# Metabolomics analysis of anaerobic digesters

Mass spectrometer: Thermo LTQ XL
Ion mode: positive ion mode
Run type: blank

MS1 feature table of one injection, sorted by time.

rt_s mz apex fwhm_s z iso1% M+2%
1312 123.089 7.7e3 5 - - -
1313 241.049 7.1e3 14 - - -
1313 286.128 6.3e3 8 - - -
1315 463.302 1.2e4 10 - - -
1315 60.043 9.1e3 9 - - -
1315 164.129 7.8e3 7 - - -
1315 180.978 5.7e3 26 - - -
1315 165.109 3.5e5 16 1 4 -
1315 325.073 1.4e4 13 - - -
1315 104.107 1.4e4 7 - - -
1315 286.108 1.4e4 6 - - -
1315 120.966 1.1e4 48 - - -
1316 166.106 2.3e5 175 - - -
1316 325.069 1.2e4 4 - - -
1316 195.122 7.6e3 33 - - -
1316 316.985 7.1e3 12 - - -
1316 155.154 7.1e3 41 - - -
1317 328.321 8.0e3 23 - - -
1318 164.090 1.1e4 9 - - -
1318 164.127 9.8e3 7 - - -
1318 289.113 7.7e3 14 - - -
1318 158.153 6.5e3 11 - - -
1320 213.934 6.0e3 13 - - -
1321 140.001 1.3e5 49 - - -
1321 344.227 7.5e3 6 - - -
1322 166.114 1.7e4 6 - - -
1322 611.354 8.4e3 14 - - -
1322 214.083 6.8e3 14 - - -
1322 222.152 6.3e3 10 - - -
1323 435.250 1.7e4 34 - - -
1324 183.047 8.3e3 15 - - -
1324 118.086 8.7e4 51 - - -
1324 590.425 5.7e3 9 - - -
1325 114.091 1.4e4 14 - - -
1325 199.180 9.2e3 38 - - -
1325 104.106 7.4e3 14 - - -
1325 77.004 6.4e3 34 - - -
1326 164.140 1.4e4 22 - - -
1326 378.321 8.0e3 20 - - -
1326 218.996 7.8e3 13 - - -
1326 274.237 6.9e3 9 - - -
1326 56.049 6.4e3 14 - - -
1327 164.124 8.5e3 23 - - -
1327 524.304 7.6e3 15 - - -
1328 101.071 9.0e4 117 - - -
1328 60.057 1.2e4 18 - - -
1328 288.117 1.0e4 19 - - -
1328 480.279 6.9e3 20 - - -
1329 200.023 3.1e5 50 - - -
1329 326.067 1.3e4 8 - - -
1329 463.301 5.8e3 5 - - -
1329 139.990 5.3e3 4 - - -
1330 286.120 2.4e4 7 - - -
1330 286.106 1.9e4 19 - - -
1330 263.178 1.1e4 47 - - -
1330 193.143 5.9e3 13 - - -
1331 165.109 3.6e5 18 - - -
1331 164.114 7.1e4 4 - - -
1331 164.140 1.7e4 14 - - -
1331 289.113 6.2e3 6 - - -
1331 131.162 6.0e3 8 - - -
1331 59.066 5.1e3 8 - - -
1332 95.024 5.1e3 9 - - -
1333 80.993 7.3e3 17 - - -
1333 394.353 6.8e3 11 - - -
1334 164.079 1.8e4 18 - - -
1334 164.128 8.6e3 18 - - -
1334 326.067 1.3e4 30 - - -
1334 164.090 7.0e3 11 - - -
1335 277.104 6.8e3 8 - - -
1336 118.086 9.0e4 20 - - -
1336 146.093 2.1e4 5 - - -
1336 438.378 8.3e3 14 - - -
1336 194.726 6.1e3 24 - - -
1336 482.404 5.8e3 5 - - -
1336 611.354 5.7e3 12 - - -
1337 74.096 1.0e5 111 - - -
1337 114.091 1.1e4 5 - - -
1337 124.087 9.2e3 9 - - -
1337 107.055 5.2e3 7 - - -
1338 192.141 4.1e4 78 - - -
1338 297.990 1.7e4 9 - - -
1338 56.049 6.6e3 9 - - -
1340 325.073 1.5e4 10 - - -
1340 281.188 9.7e3 35 - - -
1340 114.893 5.2e3 8 - - -
1341 242.087 1.4e4 26 - - -
1341 165.116 7.0e3 8 - - -
1341 382.028 5.8e3 6 - - -
1341 79.029 4.9e3 34 - - -
1342 372.347 8.6e3 45 - - -
1342 262.201 6.7e3 7 - - -
1343 609.175 9.3e3 54 - - -
1343 241.049 6.5e3 21 - - -
1343 499.374 5.2e3 13 - - -
1343 463.302 6.9e3 24 - - -
1344 268.097 2.0e4 15 - - -
1344 114.091 1.8e4 24 - - -
1344 151.096 8.1e3 16 - - -
1345 81.987 2.6e4 28 - - -
1345 286.107 1.6e4 25 - - -
1345 77.071 9.6e3 26 - - -
1345 183.047 7.5e3 6 - - -
1345 79.991 6.0e3 13 - - -
1346 166.116 1.2e4 38 - - -
1347 243.287 8.2e3 8 - - -
1347 98.975 5.7e3 21 - - -
1348 165.109 3.3e5 11 - - -
1348 104.107 8.0e3 19 - - -
1348 267.172 6.9e3 17 - - -
1348 109.076 6.7e3 10 - - -
1348 158.153 5.7e3 13 - - -
1348 130.058 5.4e3 7 - - -
1348 256.964 5.2e3 11 - - -
1349 325.073 1.5e4 11 - - -
1349 406.202 9.6e3 19 - - -
1351 222.152 6.2e3 16 - - -
1353 81.988 2.1e4 12 - - -
1353 164.140 1.1e4 23 - - -
1353 590.425 1.0e4 24 - - -
1353 480.280 6.2e3 11 - - -
1353 166.114 1.7e4 58 - - -
1353 195.122 7.5e3 10 - - -
1353 155.154 7.1e3 22 - - -
1354 325.072 1.3e4 12 - - -
1354 164.093 9.2e3 29 - - -
1354 415.282 7.4e3 7 - - -
1354 465.734 6.4e3 8 - - -
1354 147.096 5.6e3 5 - - -
1356 391.224 8.3e3 8 - - -
1356 356.352 6.4e3 31 - - -
1357 95.060 9.6e3 14 - - -
1357 164.091 8.2e3 6 - - -
1357 56.049 6.6e3 9 - - -
1357 158.154 5.1e3 6 - - -
1358 415.325 8.4e3 15 - - -
1358 482.404 8.2e3 38 - - -
1358 158.985 6.4e3 10 - - -
1358 95.023 5.6e3 15 - - -
1359 164.106 8.5e4 10 - - -
1359 146.094 1.7e4 17 - - -
1359 289.113 8.2e3 8 - - -
1360 123.091 3.6e5 9 - - -
1360 378.321 8.9e3 53 - - -
1360 571.218 6.1e3 10 - - -
1361 164.085 5.4e3 10 - - -
1363 256.964 7.9e3 5 - - -
1363 165.965 6.9e3 6 - - -
1363 120.966 1.2e4 17 - - -
1363 195.122 7.6e3 5 - - -
1363 204.995 6.8e3 15 - - -
1363 524.305 5.6e3 9 - - -
1364 146.094 2.0e4 5 - - -
1364 193.143 6.3e3 10 - - -
1365 165.109 3.2e5 14 - - -
1365 212.086 1.4e4 20 - - -
1365 164.088 6.9e3 11 - - -
1365 222.151 5.8e3 15 - - -
1366 224.128 1.1e4 66 - - -
1367 123.091 2.9e5 4 - - -
1367 60.057 7.1e3 25 - - -
1367 82.052 7.0e3 16 - - -
1368 146.093 1.6e4 14 - - -
1368 146.099 1.4e4 9 - - -
1369 112.896 2.2e4 7 - - -
1369 328.321 1.0e4 24 - - -
1369 251.185 7.0e3 14 - - -
1370 262.201 7.5e3 21 - - -
1371 123.091 3.3e5 9 - - -
1371 88.075 7.0e4 48 - - -
1371 114.091 2.1e4 23 - - -
1371 81.044 1.1e4 71 - - -
1371 372.347 8.6e3 21 - - -
1371 151.096 6.9e3 22 - - -
1372 164.130 8.4e3 15 - - -
1373 95.060 9.8e3 9 - - -
1373 195.122 7.0e3 39 - - -
1373 256.964 6.4e3 7 - - -
1373 194.726 6.0e3 48 - - -
1373 172.152 5.7e3 6 - - -
1373 130.058 5.2e3 22 - - -
1373 96.922 5.2e3 7 - - -
1373 286.108 1.2e4 9 - - -
1374 144.982 1.4e4 7 - - -
1374 449.216 1.2e4 20 - - -
1374 182.031 8.7e3 8 - - -
1374 114.893 7.2e3 7 - - -
1374 465.735 5.3e3 6 - - -
1375 274.274 1.8e4 63 - - -
1375 109.076 5.1e3 21 - - -
1376 164.079 1.7e4 19 - - -
1376 124.086 1.1e4 23 - - -
1376 114.892 9.5e3 11 - - -
1376 415.324 7.2e3 5 - - -
1376 356.352 6.1e3 10 - - -
1377 164.140 1.7e4 33 - - -
1377 164.123 8.4e3 21 - - -
1377 571.221 5.7e3 10 - - -
1377 394.353 5.2e3 15 - - -
1377 59.066 5.0e3 13 - - -
